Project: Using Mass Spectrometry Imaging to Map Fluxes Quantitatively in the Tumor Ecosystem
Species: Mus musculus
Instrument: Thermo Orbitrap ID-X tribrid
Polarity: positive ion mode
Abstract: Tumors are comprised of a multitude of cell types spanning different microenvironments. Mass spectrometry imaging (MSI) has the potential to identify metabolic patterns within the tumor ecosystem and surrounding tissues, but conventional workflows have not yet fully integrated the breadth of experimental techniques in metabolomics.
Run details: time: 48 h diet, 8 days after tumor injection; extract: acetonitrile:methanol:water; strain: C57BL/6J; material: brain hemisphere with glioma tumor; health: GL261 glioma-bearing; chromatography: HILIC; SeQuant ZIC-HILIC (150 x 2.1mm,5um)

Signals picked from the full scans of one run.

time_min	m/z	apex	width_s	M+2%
1.87	302.305	2.0e4	11	-
1.87	116.071	2.0e4	9	-
1.87	201.039	1.7e4	5	-
1.87	550.629	1.4e4	21	-
1.87	332.243	1.4e4	5	-
1.87	659.484	1.2e4	20	-
1.87	127.073	1.1e4	9	-
1.87	171.149	9.1e3	18	-
1.87	551.632	8.6e3	18	-
1.87	117.032	6.9e3	33	-
1.87	97.076	6.4e3	22	-
1.87	131.048	3.7e3	51	-
1.90	408.287	3.1e4	7	-
1.90	378.157	2.3e4	5	-
1.90	414.332	1.1e4	9	-
1.90	282.120	9.8e3	5	-
1.90	195.977	8.1e3	7	-
1.90	128.071	5.9e3	34	-
1.90	141.065	5.1e3	11	-
1.90	126.055	4.0e3	34	-
1.93	151.061	7.9e3	48	-
1.93	80.045	7.7e3	11	-
1.93	383.275	5.8e3	7	-
1.93	113.060	3.8e3	14	-
1.93	99.055	3.7e3	7	-
1.93	169.086	3.5e3	21	-
1.93	220.133	2.3e3	11	-
1.96	184.097	7.3e4	13	-
1.96	181.064	1.1e4	7	-
1.96	221.114	8.7e3	16	-
1.96	190.107	8.1e3	11	-
1.96	323.095	4.9e3	16	-
1.96	142.086	3.8e3	27	-
1.96	125.107	3.5e3	31	-
1.96	781.593	3.4e3	31	-
1.96	791.624	3.1e3	13	-
1.99	242.100	6.0e4	14	-
1.99	90.055	3.4e4	14	-
1.99	130.159	2.1e4	16	-
1.99	324.092	1.5e4	13	-
1.99	90.091	1.0e4	18	-
1.99	246.114	9.7e3	14	-
1.99	221.124	7.8e3	9	-
1.99	311.127	7.0e3	16	-
1.99	74.096	7.0e3	14	-
1.99	112.050	6.1e3	31	-
1.99	791.562	5.0e3	31	-
1.99	293.116	3.7e3	16	-
1.99	782.650	3.6e3	18	-
1.99	117.091	2.6e3	32	-
1.99	217.107	2.5e3	23	-
2.02	318.135	2.7e4	14	-
2.02	127.073	2.6e4	11	-
2.02	220.110	1.1e4	11	-
2.02	317.139	6.8e3	11	-
2.02	770.560	4.6e3	29	-
2.02	258.170	3.5e3	9	-
2.02	79.029	3.0e3	32	-
2.05	171.076	5.9e4	9	-
2.05	194.117	4.2e3	25	-
2.05	81.053	2.8e3	27	-
2.05	814.673	2.6e3	16	-
2.05	149.023	2.5e3	29	-
2.08	212.092	4.0e4	13	-
2.08	298.114	6.2e3	14	-
2.08	175.108	5.9e3	23	-
2.08	125.071	5.5e3	23	-
2.08	84.044	4.8e3	11	-
2.08	380.337	4.7e3	16	-
2.08	137.045	4.5e3	14	-
2.08	146.081	4.3e3	31	-
2.08	279.134	4.1e3	31	-
2.08	204.088	3.6e3	16	-
2.08	356.279	2.8e3	12	-
2.08	251.185	2.3e3	9	-
2.11	171.113	5.2e4	16	-
2.11	146.980	3.6e4	47	-
2.11	246.166	3.0e4	7	-
2.11	114.091	2.7e4	50	-
2.11	252.109	2.5e4	11	-
2.11	132.056	1.4e4	28	-
2.11	304.212	1.3e4	16	-
2.11	145.133	1.1e4	7	-
2.11	121.086	1.1e4	42	-
2.11	195.123	1.1e4	14	-
2.11	90.091	1.0e4	9	-
2.11	121.966	9.8e3	27	-
2.11	89.060	8.5e3	7	-
2.11	123.080	8.0e3	41	-
2.11	87.044	8.0e3	18	-
2.11	246.164	7.9e3	18	-
2.11	130.086	7.6e3	21	-
2.11	615.458	6.6e3	29	-
2.11	774.600	5.8e3	18	-
2.11	80.024	5.6e3	12	-
2.11	371.315	5.4e3	29	-
2.11	193.133	5.1e3	32	-
2.11	566.550	4.1e3	27	-
2.11	813.547	3.9e3	25	-
2.11	98.060	3.2e3	29	-
2.11	259.117	3.1e3	18	-
2.11	319.284	3.1e3	20	-
2.11	445.335	3.0e3	9	-
2.11	105.070	2.9e3	32	-
2.11	210.133	2.7e3	22	-
2.11	522.597	2.7e3	16	-
2.11	788.585	2.6e3	13	-
2.11	140.082	2.6e3	20	-
2.11	150.091	2.4e3	18	-
2.14	104.071	3.4e4	21	-
2.14	123.964	5.7e3	16	-
2.14	113.107	4.5e3	22	-
2.14	105.040	4.1e3	18	-
2.14	110.060	3.4e3	22	-
2.14	664.462	3.1e3	14	-
2.14	734.548	3.1e3	12	-
2.14	352.258	2.8e3	12	-
2.14	165.076	2.5e3	12	-
2.17	171.074	1.2e4	14	-
2.17	302.196	7.0e3	21	-
2.17	172.080	6.8e3	14	-
2.17	838.561	6.6e3	20	-
2.17	113.034	6.5e3	11	-
2.17	338.342	6.2e3	23	-
2.17	512.415	5.2e3	29	-
2.17	424.363	5.0e3	31	-
2.17	571.431	5.0e3	31	-
2.17	116.037	4.8e3	18	-
2.17	400.306	4.8e3	29	-
2.17	745.557	4.5e3	23	-
2.17	188.037	4.2e3	7	-
2.17	318.300	3.7e3	23	-
2.17	827.679	3.4e3	29	-
2.17	239.135	2.9e3	16	-
2.17	419.975	2.5e3	9	-
2.17	432.238	2.4e3	12	-
2.20	127.073	2.7e4	27	-
2.20	106.053	1.4e4	11	-
2.20	114.055	1.2e4	11	-
2.20	118.086	1.0e4	12	-
2.20	283.129	7.7e3	12	-
2.20	444.332	7.0e3	55	-
2.20	228.196	5.8e3	23	-
2.20	223.035	5.7e3	9	-
2.20	84.044	5.7e3	11	-
2.20	131.118	5.6e3	27	-
2.20	258.072	4.3e3	14	-
2.20	152.057	4.0e3	29	-
2.20	101.060	3.0e3	22	-
2.20	124.076	2.7e3	23	-
2.20	235.913	2.6e3	14	-
2.20	279.093	2.5e3	18	-
2.20	115.075	2.3e3	23	-
2.23	162.076	1.8e4	14	-
2.23	205.118	1.7e4	12	-
2.23	112.050	1.2e4	12	-
2.23	90.021	9.2e3	56	-
2.23	226.180	9.0e3	23	-
2.23	244.191	4.9e3	16	-
2.23	113.071	4.1e3	31	-
2.23	556.441	3.6e3	22	-
2.23	229.155	3.4e3	16	-
2.23	280.154	3.3e3	9	-
2.23	760.638	2.9e3	9	-
2.23	420.332	2.7e3	25	-
2.23	294.154	2.4e3	12	-
2.23	187.096	2.4e3	16	-
2.26	171.113	5.2e4	20	-
2.26	104.071	4.7e4	16	-
2.26	95.060	2.0e4	12	-
2.26	90.091	1.2e4	22	-
2.26	88.112	1.2e4	9	-
2.26	132.065	1.1e4	11	-
2.26	195.123	9.4e3	20	-
2.26	532.384	8.1e3	27	-
2.26	488.358	7.4e3	31	-
2.26	576.411	7.2e3	25	-
2.26	100.076	6.7e3	9	-
2.26	107.060	6.3e3	16	-
2.26	180.032	5.8e3	9	-
2.26	75.010	5.1e3	16	-
2.26	72.081	4.5e3	20	-
2.26	168.069	4.3e3	31	-
2.26	163.075	3.7e3	31	-
2.26	102.055	3.4e3	23	-
2.26	126.066	3.3e3	18	-
2.26	97.076	2.8e3	23	-
2.26	136.076	2.7e3	15	-
2.26	195.088	2.7e3	20	-
2.29	114.055	3.2e4	9	-
2.29	124.059	8.2e3	13	-
2.29	245.150	7.7e3	18	-
2.29	278.117	7.5e3	13	-
2.29	154.061	7.3e3	7	-
2.29	80.045	6.8e3	11	-
2.29	118.065	6.8e3	29	-
2.29	93.034	5.7e3	43	-
2.29	620.436	5.2e3	25	-
2.29	838.549	4.7e3	16	-
2.29	183.101	4.3e3	12	-
2.29	198.087	4.1e3	13	-
2.29	158.081	4.0e3	14	-
2.29	97.065	3.1e3	31	-
2.29	219.080	2.9e3	18	-
2.29	119.035	2.9e3	12	-
2.29	159.113	2.8e3	29	-
2.29	444.404	2.7e3	25	-
2.29	137.059	2.6e3	13	-
2.29	127.086	2.6e3	11	-
2.32	141.064	2.1e4	7	-
2.32	116.143	1.2e4	36	-
2.32	112.051	1.2e4	11	-
2.32	246.145	1.2e4	16	-
2.32	469.938	5.4e3	13	-
2.32	154.123	5.2e3	20	-
2.32	78.009	3.7e3	29	-
2.32	283.175	3.6e3	9	-
2.32	388.254	3.2e3	15	-
2.35	151.061	1.8e4	17	-
2.35	255.145	6.1e3	15	-
2.35	839.564	4.6e3	31	-
2.35	97.028	4.1e3	9	-
2.35	219.097	2.6e3	23	-
2.38	171.149	8.9e3	15	-
2.38	326.196	8.8e3	13	-
2.38	186.087	5.4e3	8	-
2.38	117.032	4.7e3	11	-
2.38	124.087	3.8e3	22	-
2.41	104.037	4.8e4	69	-
2.41	158.154	1.1e4	29	-
2.41	234.077	1.0e4	29	-
2.41	214.253	1.0e4	16	-
2.41	103.075	1.0e4	36	-
2.41	199.180	8.4e3	16	-
2.41	123.080	7.4e3	8	-
2.41	100.076	7.4e3	9	-
2.41	312.130	7.2e3	9	-
2.41	180.088	6.8e3	9	-
2.41	651.567	6.8e3	20	-
2.41	116.071	5.6e3	9	-
2.41	91.054	4.6e3	7	-
2.41	536.165	4.5e3	11	-
2.41	206.066	3.8e3	31	-
2.41	756.589	3.8e3	32	-
2.41	74.060	3.0e3	29	-
2.44	95.060	6.8e4	15	-
2.44	79.041	4.2e4	50	-
2.47	83.060	1.1e4	15	-
2.50	102.128	4.7e4	40	-
2.50	132.056	2.9e4	15	-
2.50	326.378	2.8e4	23	-
2.50	203.085	2.3e4	71	-
2.50	190.107	1.4e4	33	-
2.50	82.048	1.2e4	29	-
2.53	119.035	7.3e4	12	-
2.53	194.084	5.5e4	18	-
2.53	361.139	4.0e4	13	-
2.53	443.096	3.5e4	14	-
2.53	377.145	3.0e4	7	-
2.53	133.063	2.9e4	11	-
2.53	461.181	2.9e4	16	-
2.53	144.981	2.8e4	13	-
2.53	136.058	2.6e4	27	-
2.53	121.086	2.4e4	15	-
2.53	116.143	2.2e4	13	-
2.53	93.045	2.0e4	9	-
2.53	121.966	1.9e4	9	-
2.53	139.050	1.7e4	7	-
2.59	105.045	6.7e4	45	-
2.59	155.034	6.2e4	14	-
2.59	371.081	2.5e4	16	-
2.62	130.159	3.6e4	38	-
2.62	138.091	2.7e4	33	-
2.62	88.112	1.9e4	31	-
2.65	271.111	6.2e4	18	-
2.65	212.092	5.1e4	40	-
2.65	346.081	4.6e4	18	-
2.65	67.276	2.7e4	18	-
2.65	472.037	2.0e4	14	-
2.68	268.085	6.3e4	14	-
2.68	218.139	5.0e4	21	-
2.68	542.190	2.9e4	12	-
2.71	105.045	6.1e4	7	-
2.71	272.097	5.6e4	14	-
2.71	268.088	5.0e4	21	-
2.71	194.085	3.7e4	13	-
2.71	528.032	3.5e4	23	-
2.71	762.599	3.4e4	34	-
2.71	86.060	2.4e4	20	-
2.71	123.100	1.9e4	29	-
2.71	269.422	1.5e4	20	-
2.74	121.086	1.3e4	22	-
2.77	102.128	5.8e4	16	-
2.77	836.544	4.2e4	22	-
2.77	80.049	3.8e4	9	-
2.77	360.362	2.0e4	26	-
2.77	359.104	1.9e4	9	-
2.77	112.050	1.9e4	14	-
2.77	283.140	1.7e4	22	-
2.77	123.080	1.1e4	15	-
2.77	108.068	1.1e4	13	-
2.80	104.037	4.5e4	14	-
2.80	661.200	4.1e4	9	-
2.80	116.143	1.1e4	9	-
2.83	290.086	2.1e4	13	-
2.83	74.096	6.4e3	13	-
2.83	718.538	4.7e3	21	-
2.86	127.073	2.4e4	18	-
2.86	132.056	2.1e4	15	-
2.86	227.125	1.7e4	11	-
2.86	787.604	1.2e4	13	-
2.86	245.150	1.1e4	13	-
2.86	80.045	1.1e4	13	-
2.86	666.586	9.9e3	73	-
2.86	728.559	9.3e3	9	-
2.86	82.048	7.9e3	9	-
2.86	724.527	7.8e3	19	-
2.86	166.086	6.9e3	11	-
2.86	110.071	6.3e3	11	-
2.86	148.097	6.0e3	11	-
2.86	551.631	5.5e3	13	-
2.86	106.048	4.9e3	26	-
2.89	210.134	4.1e4	19	-
2.89	146.980	3.0e4	9	-
2.89	106.053	1.4e4	13	-
2.89	368.137	1.3e4	17	-
2.89	121.966	1.1e4	21	-
2.89	769.557	1.1e4	34	-
2.89	195.123	9.3e3	13	-
2.89	765.525	5.7e3	35	-
2.89	86.096	5.1e3	11	-
2.92	80.049	4.1e4	23	-
2.92	137.045	2.7e4	11	-
2.92	130.050	1.4e4	9	-
2.92	126.066	1.2e4	11	-
2.92	158.154	8.6e3	17	-
2.92	325.154	8.3e3	13	-
2.92	733.557	5.6e3	64	-
2.92	380.256	4.3e3	9	-
2.95	166.072	2.3e4	9	-
2.95	777.562	8.4e3	39	-
2.95	314.092	6.6e3	21	-
2.95	123.964	5.1e3	11	-
2.95	213.095	4.6e3	21	-
2.95	256.118	4.0e3	13	-
2.95	488.358	4.0e3	43	-
2.95	203.103	3.9e3	21	-
2.95	152.070	3.8e3	11	-
2.95	532.384	3.5e3	21	-
2.95	729.563	3.4e3	17	-
2.95	126.055	3.1e3	19	-
2.95	77.013	2.9e3	26	-
2.98	123.055	4.6e4	23	-
2.98	363.177	7.5e3	13	-
2.98	189.087	7.2e3	13	-
2.98	120.081	5.3e3	15	-
2.98	469.938	4.5e3	13	-
2.98	163.075	3.6e3	15	-
3.01	276.180	2.6e4	23	-
3.01	762.598	1.6e4	15	-
3.01	113.034	8.0e3	13	-
3.01	274.165	7.6e3	23	-
3.01	130.086	6.4e3	22	-
3.01	226.180	5.7e3	21	-
3.01	366.152	5.3e3	13	-
3.01	86.096	4.5e3	10	-
3.01	403.233	4.1e3	17	-
3.01	131.048	3.7e3	17	-
3.01	124.087	3.0e3	19	-
3.01	766.538	2.8e3	17	-
3.01	136.076	2.7e3	8	-
3.01	338.341	2.3e3	11	-
3.05	81.044	4.0e4	6	-
3.05	271.092	2.4e4	15	-
3.05	88.112	1.1e4	13	-
3.05	152.082	4.6e3	45	-
3.05	703.575	4.3e3	11	-
3.05	80.037	4.2e3	13	-
3.05	332.185	4.0e3	19	-
3.05	468.389	2.5e3	13	-
3.08	332.331	6.4e4	53	-
3.08	138.091	2.1e4	26	-
3.08	114.091	1.6e4	24	-
3.08	106.053	1.2e4	19	-
3.08	150.112	1.1e4	24	-
3.08	828.692	1.1e4	64	-
3.08	103.075	1.0e4	22	-
3.08	241.151	8.2e3	10	-
3.08	80.045	7.2e3	8	-
3.08	118.086	7.1e3	19	-
3.08	206.154	5.3e3	22	-
3.08	330.053	4.8e3	17	-
3.08	170.118	4.6e3	11	-
3.08	128.071	4.4e3	58	-
3.08	240.142	4.0e3	13	-
3.08	566.550	3.2e3	19	-
3.11	330.060	6.3e4	21	-
3.11	212.092	5.2e4	26	-
3.11	113.035	3.4e4	11	-
3.11	194.085	2.6e4	21	-
